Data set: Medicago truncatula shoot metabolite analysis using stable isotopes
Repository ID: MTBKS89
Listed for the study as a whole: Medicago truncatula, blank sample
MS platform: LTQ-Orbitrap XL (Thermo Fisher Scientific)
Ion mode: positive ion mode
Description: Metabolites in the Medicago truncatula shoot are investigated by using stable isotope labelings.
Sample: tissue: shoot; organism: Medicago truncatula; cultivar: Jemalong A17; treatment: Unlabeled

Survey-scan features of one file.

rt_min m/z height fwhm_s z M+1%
28.66 988.513 7.4e5 11 1 57
28.70 836.377 2.4e6 9 1 38
28.70 864.408 1.1e6 9 1 39
28.77 255.066 2.3e6 11 1 16
28.91 552.209 1.2e6 9 1 29
28.93 661.288 4.5e6 9 1 37
28.95 1085.484 7.2e5 7 1 60
28.98 442.229 5.2e7 10 1 20
28.98 470.260 2.8e7 8 1 22
28.98 447.185 8.5e6 10 1 20
28.98 866.425 4.9e6 7 1 43
28.98 351.129 1.1e6 10 1 16
28.98 894.456 1.1e6 8 1 43
28.98 249.061 1.1e6 10 1 9
28.98 849.398 7.0e5 7 1 40
29.00 369.140 9.1e5 10 1 15
29.24 514.287 1.4e6 8 1 23
29.24 486.255 1.4e6 8 1 22
29.24 469.229 9.9e5 8 1 23
29.38 1117.544 7.2e5 11 1 58
29.58 374.182 1.4e6 9 1 19
29.58 402.213 7.0e5 9 1 20
29.65 442.229 9.6e5 11 - -
29.97 171.149 7.3e5 14 1 10
30.25 736.413 9.3e5 12 1 38
30.33 552.199 1.8e6 9 1 31
30.33 1099.534 1.7e6 16 1 58
30.33 780.439 1.0e6 11 1 39
30.36 959.522 5.4e6 11 1 54
30.44 420.223 1.0e6 11 1 20
30.47 396.223 1.0e6 11 1 18
30.59 882.471 6.9e5 16 1 44
30.86 420.224 8.1e5 11 1 20
31.05 678.267 7.0e5 12 1 37
31.17 953.476 1.0e6 12 1 54
31.40 470.260 7.1e6 10 1 23
31.40 498.292 1.4e6 10 1 25
31.40 475.216 1.3e6 10 1 23
31.71 470.260 1.6e7 9 1 22
31.71 498.292 3.2e6 9 1 24
31.71 475.216 3.2e6 9 1 24
31.71 922.487 1.5e6 9 1 45
31.71 345.155 9.8e5 9 1 17
31.99 482.261 1.5e6 9 1 24
31.99 514.287 7.4e5 11 1 24
32.15 1087.570 7.5e5 10 1 62
32.23 470.260 1.9e6 12 1 21
32.26 1083.539 7.3e5 17 1 63
32.38 482.261 1.0e6 11 1 22
32.42 271.061 1.3e6 11 1 16
32.56 484.276 3.0e7 10 1 23
32.56 512.307 6.1e6 10 1 26
32.56 489.232 4.4e6 12 1 24
32.56 950.519 3.6e6 8 1 48
32.56 955.474 8.5e5 8 1 41
33.11 795.454 8.7e5 11 1 46
33.15 616.355 2.4e6 11 1 29
33.15 593.279 1.5e6 11 1 29
33.15 571.297 1.1e6 11 1 30
33.18 588.324 7.1e6 11 1 28
33.41 512.308 9.4e5 11 1 28
33.45 484.276 3.5e6 11 1 22
33.56 1045.559 1.2e7 11 1 60
33.56 1090.617 9.2e5 13 1 62
33.56 116.174 7.2e5 9 - -
33.56 1067.541 7.0e5 13 1 57
33.63 316.285 2.3e6 11 1 20
33.85 943.527 1.6e7 13 1 53
33.85 988.585 1.4e6 13 1 53
33.85 965.509 1.1e6 13 1 54
33.85 104.837 9.8e5 11 - -
33.93 484.276 1.9e6 11 1 22
34.36 1045.559 1.5e6 14 1 61
34.68 1131.560 8.8e5 12 1 61
35.12 1029.528 7.5e5 15 1 55
35.53 299.092 9.1e5 12 1 19
36.16 1114.616 9.3e6 17 1 64
36.16 1069.559 3.1e6 15 1 63
36.24 1091.541 8.2e5 34 1 58
36.73 496.341 9.4e5 37 1 26
36.91 722.434 1.5e6 11 1 40
36.91 294.264 7.7e5 17 1 16
37.00 432.239 2.4e7 12 1 26
37.00 409.163 1.1e6 14 1 24
37.00 387.181 1.0e6 10 1 24
37.00 460.270 7.0e5 12 1 30
37.53 1200.617 2.4e6 14 1 67
37.57 722.434 7.3e5 12 1 39
38.38 327.087 2.3e6 11 1 19
40.59 599.411 7.6e5 13 1 46
40.73 518.326 8.4e5 14 1 28
40.79 478.294 1.1e6 12 1 24
41.22 560.381 1.1e6 10 1 33
41.32 358.369 1.4e6 12 1 24
41.63 518.326 7.5e5 16 1 30
42.48 583.416 1.7e6 13 1 45
44.17 454.294 1.2e6 15 1 25
44.69 520.341 7.8e5 19 1 27
45.28 756.556 7.6e5 535 1 46
46.41 338.343 9.2e5 72 1 26
46.47 714.553 7.3e5 46 1 43
47.00 959.572 1.7e6 72 - -
47.11 954.617 3.2e6 61 1 56
47.14 613.484 7.5e6 51 1 42
47.14 775.537 1.9e6 51 1 50
47.14 782.571 1.8e6 485 1 49
47.14 960.576 9.7e5 70 1 32
47.14 757.527 7.6e5 49 1 46
47.17 982.648 8.1e6 57 1 59
47.17 758.571 3.6e6 496 1 48
49.17 937.588 1.2e6 57 1 53
49.20 960.664 2.7e6 53 1 58
49.20 932.632 1.3e6 53 1 55
49.20 591.500 1.3e6 49 1 41
49.48 534.286 3.3e6 10 1 34
49.91 532.356 4.9e6 42 1 34
50.27 615.500 1.0e6 44 1 44
50.34 822.611 4.1e6 42 1 53
50.37 794.580 1.7e6 42 1 52
50.37 799.535 1.1e6 50 1 52
51.03 607.293 2.3e6 24 1 37
51.24 708.513 2.2e6 93 - -
51.37 709.517 1.1e6 93 - -
51.51 450.323 7.6e5 12 1 28
51.61 280.264 1.3e6 12 1 19
51.75 806.580 7.0e5 21 1 54
51.90 732.564 1.2e6 27 1 47
51.93 777.622 9.9e5 25 1 45
53.21 777.622 1.2e6 36 1 47
53.25 732.564 1.7e6 36 1 45
53.43 599.411 9.4e5 18 1 44
53.97 599.411 9.6e5 35 1 52
54.22 820.594 6.8e6 34 1 53
54.22 613.484 9.2e5 34 - -
54.62 792.564 1.7e6 54 1 52
54.65 797.519 1.4e6 31 1 48
55.29 282.280 4.3e6 15 1 19
55.92 878.284 9.2e5 30 1 79
56.65 568.428 8.1e5 25 1 42
